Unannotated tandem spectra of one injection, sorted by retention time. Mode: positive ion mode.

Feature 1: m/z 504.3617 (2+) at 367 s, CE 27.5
81.0706	20
84.0815	8
89.0604	8
96.9647	19
102.0919	100
123.1172	33
164.9209	8
202.1079	30
232.9083	49
283.2637	19
284.1859	13
291.1151	10
300.8959	37
340.3216	78
341.3242	21
347.1776	71
403.2404	27
407.2358	23
463.2983	13
585.3756	26
586.3792	9
823.6018	11

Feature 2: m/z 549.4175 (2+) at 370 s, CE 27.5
80.0552	7
81.0707	8
83.0863	12
85.1019	16
87.0447	20
89.0604	100
90.0920	6
95.0862	6
96.9614	7
96.9647	26
97.1017	9
117.0915	10
131.0707	7
133.0863	91
135.1174	10
149.1175	24
155.0995	9
164.9209	7
177.1127	38
218.9200	7
221.1386	7
229.1428	8

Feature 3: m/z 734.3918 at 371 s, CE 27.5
59.0500	24
96.9640	30
117.0917	10
149.1436	8
184.0743	14
203.0849	8
233.2642	9
254.0444	11
268.3121	10
501.2536	11
719.3680	10
734.3924	100

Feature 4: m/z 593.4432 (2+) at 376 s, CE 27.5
83.0863	7
85.1019	21
87.0448	17
89.0604	100
89.4309	5
95.0862	8
96.9639	18
97.1018	17
102.0681	12
107.0708	8
111.1171	7
117.0915	11
124.2909	5
131.0709	5
133.0863	74
149.1175	14
177.1126	24
258.6087	5
274.8864	5
292.0331	6
695.5953	6
950.4697	6

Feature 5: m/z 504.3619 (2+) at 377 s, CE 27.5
81.0706	14
84.0815	8
102.0919	100
123.1172	30
133.0862	7
164.9207	11
202.1077	29
232.9082	41
283.2637	16
284.1865	8
300.8961	32
340.3214	77
341.3249	17
347.1779	66
402.2131	7
403.2403	27
407.2350	14
459.3027	7
463.2990	10
585.3766	17
586.3790	9
823.6036	8

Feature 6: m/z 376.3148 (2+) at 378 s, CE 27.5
62.0609	22
66.0061	7
81.0706	10
84.0814	6
95.0861	3
102.0919	100
123.1173	51
128.1073	3
135.1173	4
164.9209	8
222.8793	7
234.1781	6
302.1967	38
311.2948	32
312.2982	4
368.3529	64
369.3566	9
376.3141	29
424.3070	4
441.3335	7
568.4584	20
569.4619	5

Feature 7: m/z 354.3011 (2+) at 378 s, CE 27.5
58.0660	62
62.0609	9
65.8622	11
81.0706	13
84.0815	10
88.0764	7
95.0862	6
102.0920	13
103.0760	36
123.1173	60
140.1437	28
212.1649	20
258.1705	100
259.1734	6
311.2950	75
312.2983	7
354.3007	40
368.3530	73
369.3564	9
380.2803	16
397.3071	20
568.4573	10

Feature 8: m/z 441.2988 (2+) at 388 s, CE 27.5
81.0707	1
90.9773	1
95.0863	1
96.9619	1
96.9654	1
102.0919	2
105.0341	1
119.0860	1
123.1174	2
171.0058	1
189.0167	1
202.1078	1
216.1231	2
220.9349	1
284.6844	1
315.1573	9
334.7280	2
380.3902	2
441.2987	100
482.3266	2
501.3559	2
585.3767	1

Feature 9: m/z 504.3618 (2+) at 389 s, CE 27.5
81.0706	11
84.0815	11
89.0603	8
96.9644	8
102.0920	100
123.1173	34
133.0864	10
184.1701	9
202.1077	28
232.9083	60
283.2642	22
284.1861	13
300.8959	44
340.3216	75
341.3248	18
347.1775	37
368.8224	12
385.2706	8
403.2409	19
407.2354	11
585.3762	27
586.3798	13

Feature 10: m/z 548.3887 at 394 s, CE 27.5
57.0707	3
89.0603	2
96.9644	8
307.1100	8
335.1415	10
363.1729	22
391.2042	100
419.2346	3
423.2306	8
447.2670	65
451.2610	6
503.3300	14
507.3223	6
548.3943	20

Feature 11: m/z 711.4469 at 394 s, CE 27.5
71.0863	2
89.0605	2
96.9625	3
96.9655	3
159.0768	6
164.9210	2
203.1071	3
246.1620	3
259.1699	100
260.1728	8
371.1641	4

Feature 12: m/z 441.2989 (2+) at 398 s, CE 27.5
81.0707	1
90.9773	1
95.0861	1
96.9635	3
102.0920	2
105.0341	1
107.9674	1
123.1173	2
171.0057	1
189.0162	1
202.1079	1
216.1233	2
220.9353	1
234.1776	1
284.6843	1
288.9230	1
315.1574	7
334.7270	2
380.3900	2
441.2987	100
482.3264	2
501.3562	1

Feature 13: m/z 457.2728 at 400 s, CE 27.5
69.0708	31
80.9484	31
82.9456	35
83.0863	39
96.9628	76
96.9655	42
107.9673	35
120.0033	32
129.0555	40
144.1175	32
164.9211	51
193.0034	47
208.2404	29
287.9439	33
372.1666	62
416.3216	37
425.4122	33
457.2781	100

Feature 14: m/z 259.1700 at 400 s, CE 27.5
57.0708	6
101.0603	2
129.0187	100
129.0551	3
185.0814	4
189.0763	4
203.1071	5
259.1699	12

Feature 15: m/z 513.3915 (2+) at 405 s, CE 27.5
71.0864	56
85.1020	50
89.0605	16
96.9647	8
98.0608	3
99.1175	12
101.0239	18
113.1330	5
126.0554	100
127.1486	5
133.0862	22
141.1640	4
164.9209	57
169.1957	3
177.1124	5
183.2112	4
224.8763	4
232.9082	4
292.8639	5
328.2050	3
343.1329	4
787.0023	3

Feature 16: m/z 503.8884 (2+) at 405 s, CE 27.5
81.0706	16
89.0603	11
96.9619	8
96.9653	10
102.0919	100
123.1174	35
133.0863	8
202.1077	28
283.2633	14
284.1864	18
307.1100	11
312.2533	8
340.3216	85
341.3251	9
347.1773	20
363.1729	11
391.2037	36
392.2066	19
447.2659	11
503.8884	31
585.3754	30
823.6044	20

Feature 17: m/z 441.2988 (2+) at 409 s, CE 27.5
65.6591	1
65.6609	6
81.0707	1
83.0863	1
90.9773	2
96.9630	3
101.0603	1
102.0920	2
105.0343	1
123.1173	2
171.0058	2
202.1080	1
216.1238	2
220.9348	1
315.1573	10
334.7281	2
380.3896	5
391.7443	1
441.2986	100
482.3248	3
501.3555	1
585.3760	1

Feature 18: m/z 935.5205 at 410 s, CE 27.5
74.0050	4
90.9775	5
96.9617	9
96.9651	17
103.9464	5
112.9920	4
116.0833	5
145.0833	5
195.1748	5
205.9120	5
287.8234	5
341.7822	4
357.1482	6
675.5530	5
705.2382	5
749.4150	5
935.5206	100

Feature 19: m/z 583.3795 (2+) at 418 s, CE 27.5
84.0815	38
90.9772	30
96.9624	19
102.0920	71
123.1172	50
133.0864	21
158.9644	51
164.9211	22
184.1703	17
202.1078	39
216.1235	89
226.9518	100
243.9422	48
285.1833	19
334.7278	17
375.7682	22
476.3180	29
476.8196	20
485.2875	22
499.0801	20
583.3726	19
585.3755	18

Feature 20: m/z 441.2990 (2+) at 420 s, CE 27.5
65.6287	10
81.0708	1
83.0863	2
89.0603	2
90.9774	3
96.9617	2
96.9651	3
102.0919	4
105.0340	2
123.1171	4
202.1077	2
216.1233	4
220.9347	3
284.6841	3
288.9237	1
315.1572	9
334.7285	4
356.3316	8
373.1609	1
380.3897	7
441.2984	100
482.3248	3

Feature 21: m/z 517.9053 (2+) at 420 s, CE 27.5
81.0706	13
84.0815	8
96.9624	5
102.0919	100
123.1173	37
127.1121	9
184.1702	6
202.1079	26
284.1861	14
306.8522	9
311.2948	21
327.2536	8
328.2562	10
355.2851	10
356.2885	15
367.3091	5
368.3530	89
369.3556	10
385.2701	6
517.9042	23
585.3757	22
851.6362	15

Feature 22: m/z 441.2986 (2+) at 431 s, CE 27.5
66.3575	8
81.0706	3
83.0863	2
90.9772	4
95.0862	3
96.9633	4
102.0919	5
119.0859	2
123.1174	6
164.9209	2
184.1706	2
202.1086	2
216.1236	5
220.9352	4
284.6837	2
288.9223	2
315.1567	7
334.7280	5
380.3886	8
441.2985	100
482.3245	2
585.3746	2

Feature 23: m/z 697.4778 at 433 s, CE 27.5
65.9588	1
65.9608	2
90.9773	1
96.9642	1
164.9207	1
357.1476	1
419.2885	3
697.4777	100

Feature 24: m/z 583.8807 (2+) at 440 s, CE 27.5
84.0816	33
89.0605	17
90.9773	27
96.9641	18
102.0920	73
123.1173	42
133.0863	15
158.9645	45
164.9209	23
184.1702	20
202.1081	35
216.1236	74
226.9520	100
243.9422	43
284.1862	16
285.1823	18
334.7287	16
362.8670	16
476.8189	19
485.2865	16
499.0806	17
583.8812	30

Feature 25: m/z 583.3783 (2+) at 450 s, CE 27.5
84.0815	24
96.9625	33
102.0920	80
105.0341	22
123.1174	49
158.9646	25
164.9209	21
202.1080	51
216.1236	100
226.9519	40
242.9261	18
284.6840	20
334.7282	35
391.7449	18
444.3203	18
468.2388	31
476.3189	33
485.2867	29
538.3181	100
583.3792	59
598.3730	24
868.5548	20

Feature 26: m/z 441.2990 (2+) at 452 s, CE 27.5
66.0815	3
66.0834	11
71.0864	2
81.0707	3
89.0604	2
90.9773	5
96.9637	6
102.0919	6
107.9673	3
123.1173	6
216.1233	7
220.9352	3
284.1866	2
284.6842	4
288.9221	4
315.1573	7
334.7278	7
380.3893	5
391.7448	3
405.1931	2
441.2986	100
585.3763	2

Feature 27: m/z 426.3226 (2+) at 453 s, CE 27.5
66.3568	15
66.3590	25
71.0863	25
81.0706	25
90.9773	14
96.9224	16
96.9643	20
123.1173	53
133.0864	11
140.1437	14
164.9210	59
184.1336	23
202.1079	67
222.8797	78
232.9081	49
290.8672	25
306.8527	35
311.2950	39
326.2696	100
326.7707	42
358.1511	41
368.3529	46

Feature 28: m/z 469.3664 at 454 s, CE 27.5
57.0708	4
71.0864	2
83.0863	2
89.0605	7
96.9635	6
128.9541	4
133.0865	5
171.0056	13
180.8948	2
189.0163	17
329.1731	57
343.1320	3
469.3664	100

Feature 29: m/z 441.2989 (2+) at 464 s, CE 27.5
66.3575	5
66.3595	13
81.0706	5
83.0862	4
90.9773	7
96.9647	6
97.1017	3
102.0919	7
111.0811	3
119.0863	4
123.1173	8
216.1238	6
220.9356	5
234.1785	5
288.9224	4
315.1574	11
334.7282	6
373.1214	3
380.3891	4
441.2984	100
482.3250	5
501.3592	3

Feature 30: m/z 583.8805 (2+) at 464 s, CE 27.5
81.0706	19
84.0815	27
90.9773	25
96.9642	38
102.0919	67
107.9674	17
123.1173	50
133.0866	17
158.9644	34
164.9208	26
184.1704	21
202.1080	42
216.1235	87
226.9520	100
243.9420	43
325.7221	18
334.7272	22
375.7669	26
476.3180	19
476.8200	17
499.0799	21
583.8785	24

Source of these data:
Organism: Homo sapiens
MS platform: Thermo Q Exactive Orbitrap
Study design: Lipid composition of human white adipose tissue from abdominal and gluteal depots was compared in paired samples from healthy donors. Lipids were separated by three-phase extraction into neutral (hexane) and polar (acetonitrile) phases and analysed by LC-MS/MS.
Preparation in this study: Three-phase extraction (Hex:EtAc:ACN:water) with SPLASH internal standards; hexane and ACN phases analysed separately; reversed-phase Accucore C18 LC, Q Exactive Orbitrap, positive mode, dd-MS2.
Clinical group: healthy
Material: adipose tissue
Extract: acetonitrile phase (polar lipids)
Sample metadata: extraction phase: ACN
Data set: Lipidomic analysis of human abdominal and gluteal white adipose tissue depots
